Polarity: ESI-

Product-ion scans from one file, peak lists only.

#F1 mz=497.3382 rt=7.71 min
M/Z | Intensity
497.3383 | 999

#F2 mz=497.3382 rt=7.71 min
M/Z | Intensity
497.3369 | 999

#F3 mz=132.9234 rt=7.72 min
M/Z | Intensity
115.9209 | 999
132.9236 | 87

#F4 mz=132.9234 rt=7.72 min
M/Z | Intensity
115.9208 | 999
132.9236 | 93

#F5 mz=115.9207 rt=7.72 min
M/Z | Intensity
115.9208 | 999
99.9258 | 185

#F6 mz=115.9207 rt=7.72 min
M/Z | Intensity
115.9208 | 999
99.9259 | 179

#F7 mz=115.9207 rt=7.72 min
M/Z | Intensity
115.9208 | 999
99.9259 | 190

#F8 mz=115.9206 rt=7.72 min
M/Z | Intensity
115.9208 | 999
99.9258 | 187

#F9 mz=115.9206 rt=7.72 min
M/Z | Intensity
115.9208 | 999
99.9258 | 181

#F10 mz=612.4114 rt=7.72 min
M/Z | Intensity
84.0454 | 999
612.4119 | 744
57.0342 | 149
255.2330 | 55

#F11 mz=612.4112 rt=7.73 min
M/Z | Intensity
612.4119 | 999
84.0454 | 548
255.2328 | 46
57.0342 | 32

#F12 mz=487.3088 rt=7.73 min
M/Z | Intensity
487.3092 | 999

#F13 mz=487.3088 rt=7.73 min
M/Z | Intensity
487.3095 | 999

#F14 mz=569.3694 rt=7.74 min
M/Z | Intensity
569.3694 | 999

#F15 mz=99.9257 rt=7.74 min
M/Z | Intensity
99.9257 | 999
97.9313 | 45
84.0089 | 35
96.9600 | 24

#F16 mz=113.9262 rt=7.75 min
M/Z | Intensity
113.9263 | 999
97.9314 | 291

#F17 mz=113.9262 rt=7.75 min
M/Z | Intensity
113.9263 | 999
97.9314 | 259

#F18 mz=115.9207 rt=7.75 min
M/Z | Intensity
115.9208 | 999
99.9258 | 284

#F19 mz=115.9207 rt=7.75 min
M/Z | Intensity
115.9208 | 999
99.9258 | 430

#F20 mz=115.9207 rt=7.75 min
M/Z | Intensity
115.9209 | 999
99.9259 | 424

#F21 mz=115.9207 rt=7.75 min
M/Z | Intensity
115.9207 | 999
99.9258 | 372

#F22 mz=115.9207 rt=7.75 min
M/Z | Intensity
115.9207 | 999
99.9258 | 389

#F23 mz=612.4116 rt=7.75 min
M/Z | Intensity
612.4117 | 999

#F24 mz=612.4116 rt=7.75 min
M/Z | Intensity
84.0455 | 999
612.4121 | 708
57.0343 | 136
255.2330 | 57

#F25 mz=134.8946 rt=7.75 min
M/Z | Intensity
134.8945 | 999
99.9256 | 68

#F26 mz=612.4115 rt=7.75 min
M/Z | Intensity
612.4124 | 999
84.0454 | 547
255.2332 | 46
57.0342 | 31

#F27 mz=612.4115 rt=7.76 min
M/Z | Intensity
612.4121 | 999
84.0454 | 560
255.2332 | 49
57.0342 | 29

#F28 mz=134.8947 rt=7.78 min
M/Z | Intensity
134.8947 | 999
132.9002 | 48

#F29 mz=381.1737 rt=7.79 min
M/Z | Intensity
381.1737 | 999

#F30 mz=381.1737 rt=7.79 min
M/Z | Intensity
381.1742 | 999
116.9284 | 250
99.9257 | 160
115.9206 | 99

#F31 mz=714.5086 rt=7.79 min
M/Z | Intensity
714.5087 | 999

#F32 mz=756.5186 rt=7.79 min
M/Z | Intensity
535.3407 | 999
756.5189 | 524

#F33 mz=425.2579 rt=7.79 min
M/Z | Intensity
425.2581 | 999

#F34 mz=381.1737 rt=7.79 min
M/Z | Intensity
116.9286 | 999
381.1742 | 865
99.9258 | 584
115.9207 | 349

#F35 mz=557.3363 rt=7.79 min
M/Z | Intensity
557.3361 | 999

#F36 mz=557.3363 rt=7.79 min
M/Z | Intensity
557.3367 | 999
96.9601 | 148

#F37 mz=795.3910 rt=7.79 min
M/Z | Intensity
795.3906 | 999

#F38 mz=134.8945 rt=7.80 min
M/Z | Intensity
134.8947 | 999
99.9257 | 16

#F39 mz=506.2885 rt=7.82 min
M/Z | Intensity
506.2885 | 999

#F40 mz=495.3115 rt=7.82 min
M/Z | Intensity
495.3114 | 999

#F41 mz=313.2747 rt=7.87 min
M/Z | Intensity
313.2750 | 999
267.2693 | 370

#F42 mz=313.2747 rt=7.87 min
M/Z | Intensity
313.2749 | 999
267.2693 | 279

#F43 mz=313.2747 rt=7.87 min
M/Z | Intensity
313.2751 | 999
267.2694 | 265

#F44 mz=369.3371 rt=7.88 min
M/Z | Intensity
369.3371 | 999

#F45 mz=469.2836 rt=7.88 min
M/Z | Intensity
469.2839 | 999
96.9600 | 146

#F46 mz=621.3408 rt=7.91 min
M/Z | Intensity
621.3409 | 999

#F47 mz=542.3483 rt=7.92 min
M/Z | Intensity
469.3318 | 999
470.3352 | 333
542.3483 | 209
471.3381 | 58

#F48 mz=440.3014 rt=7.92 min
M/Z | Intensity
440.3018 | 999
72.9929 | 435
130.0509 | 50
322.3115 | 47
86.0246 | 46

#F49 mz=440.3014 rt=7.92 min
M/Z | Intensity
440.3020 | 999
72.9929 | 430

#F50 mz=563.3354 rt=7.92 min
M/Z | Intensity
563.3356 | 999

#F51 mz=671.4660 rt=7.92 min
M/Z | Intensity
671.4659 | 999

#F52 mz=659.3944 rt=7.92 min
M/Z | Intensity
659.3941 | 999

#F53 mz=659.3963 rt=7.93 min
M/Z | Intensity
78.9590 | 999
152.9960 | 505
211.1341 | 362
279.2330 | 352

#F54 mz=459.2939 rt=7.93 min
M/Z | Intensity
459.2940 | 999

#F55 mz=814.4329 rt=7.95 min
M/Z | Intensity
814.4330 | 999

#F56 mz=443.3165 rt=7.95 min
M/Z | Intensity
443.3163 | 999

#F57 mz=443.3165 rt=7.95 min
M/Z | Intensity
443.3170 | 999
59.0135 | 209

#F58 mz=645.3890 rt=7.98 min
M/Z | Intensity
645.3889 | 999
96.9601 | 137

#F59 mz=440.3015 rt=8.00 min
M/Z | Intensity
440.3015 | 999
72.9929 | 472
322.3113 | 67
130.0508 | 61
86.0246 | 45

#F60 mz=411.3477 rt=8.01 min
M/Z | Intensity
411.3480 | 999
349.3475 | 284
